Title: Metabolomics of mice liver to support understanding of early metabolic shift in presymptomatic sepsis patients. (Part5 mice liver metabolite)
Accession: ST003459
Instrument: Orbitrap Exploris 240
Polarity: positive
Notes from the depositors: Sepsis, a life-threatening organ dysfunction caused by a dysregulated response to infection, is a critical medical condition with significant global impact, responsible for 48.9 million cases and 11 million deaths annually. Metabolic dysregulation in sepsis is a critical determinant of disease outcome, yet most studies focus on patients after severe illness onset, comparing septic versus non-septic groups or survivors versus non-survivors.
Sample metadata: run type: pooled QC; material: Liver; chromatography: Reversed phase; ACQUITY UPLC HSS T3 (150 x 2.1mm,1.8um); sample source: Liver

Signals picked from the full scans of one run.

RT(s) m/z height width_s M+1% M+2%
544 191.086 1.8e6 3 - -
545 366.285 1.0e7 5 22 3
545 371.240 6.5e7 5 20 3
545 331.248 3.9e7 4 19 3
545 349.258 1.3e7 5 20 3
545 387.214 3.6e6 6 22 8
545 380.301 2.2e6 5 - -
548 416.367 1.6e6 4 26 -
550 440.268 2.6e6 3 20 -
551 336.311 2.4e6 3 19 -
551 443.205 2.1e6 3 21 -
552 101.096 5.6e6 47 - -
554 273.185 1.5e6 4 18 -
555 787.983 1.7e6 5 - -
556 399.235 3.9e6 5 21 -
556 571.418 2.5e6 3 33 -
556 297.204 4.2e7 4 17 2
556 257.211 2.5e7 4 17 2
556 275.222 1.9e7 4 16 2
556 460.294 3.1e6 4 26 -
556 380.337 3.1e6 4 28 -
556 313.178 2.2e6 5 16 -
556 183.174 2.1e6 4 - -
556 359.243 1.8e6 5 25 -
558 87.080 2.8e7 20 - -
558 251.201 3.9e6 4 15 -
561 424.363 4.1e6 4 27 4
561 504.320 3.4e6 4 25 -
563 485.811 7.4e6 3 - -
564 382.301 2.7e6 10 - -
565 341.305 2.3e6 11 23 -
565 468.390 4.3e6 4 25 5
565 427.267 2.9e6 7 21 -
565 376.342 2.4e6 10 25 -
565 422.311 1.8e6 5 23 -
565 548.346 1.6e6 4 31 -
566 381.298 1.2e7 10 - -
566 359.316 7.5e6 10 25 3
569 512.416 2.7e6 4 33 7
570 485.811 4.0e6 3 - -
570 503.822 2.4e6 4 - -
571 101.096 5.4e6 9 - -
571 587.367 1.7e6 7 74 -
572 556.442 1.5e6 5 31 -
573 565.353 2.1e6 6 64 -
573 247.227 2.5e6 4 16 -
573 543.340 2.2e6 8 65 -
573 403.233 2.1e6 4 21 -
575 87.080 2.7e7 4 - -
575 521.327 2.4e6 9 56 -
575 499.314 2.2e6 8 62 -
576 477.301 1.6e6 9 60 -
577 101.096 5.5e6 9 - -
577 325.199 2.1e6 4 18 -
577 285.206 1.5e6 4 17 -
580 427.267 2.6e6 5 23 -
581 217.143 1.8e6 4 14 -
581 760.463 1.6e6 9 45 -
581 203.128 1.5e6 4 13 -
581 287.222 2.0e7 7 18 2
581 245.175 6.1e6 4 13 -
581 309.204 2.1e6 7 16 -
584 199.169 2.1e7 4 13 1
584 111.117 9.9e6 4 9 -
584 304.248 7.1e6 4 18 2
586 87.080 2.8e7 3 - -
592 101.096 5.2e6 6 - -
594 87.080 2.6e7 3 - -
598 568.340 8.1e6 4 34 7
599 101.096 5.3e6 4 - -
601 101.096 5.3e6 10 - -
602 544.340 9.0e6 4 32 7
602 520.340 2.8e7 4 31 6
602 87.080 2.7e7 9 - -
602 402.358 2.1e6 4 22 -
604 87.080 2.8e7 3 - -
604 73.065 6.7e6 14 - -
604 485.811 4.7e6 3 - -
604 503.822 2.1e6 3 - -
604 163.977 1.5e6 3 - -
606 87.080 2.6e7 3 - -
609 87.080 2.6e7 3 - -
613 87.080 2.6e7 2 - -
617 101.096 5.2e6 11 - -
617 251.047 6.4e6 4 13 -
619 87.080 2.7e7 7 - -
625 87.080 2.6e7 5 - -
625 73.065 6.2e6 4 - -
630 87.080 2.6e7 7 - -
634 87.080 2.6e7 3 - -
634 101.096 5.3e6 23 - -
638 87.080 2.7e7 11 - -
655 87.080 2.7e7 9 - -
656 73.065 6.5e6 12 - -
659 101.096 5.2e6 20 - -
667 391.284 3.1e6 12 27 4
668 87.080 2.6e7 3 - -
671 275.258 2.2e6 5 18 -
672 654.332 1.7e6 6 34 8
674 87.080 2.7e7 16 - -
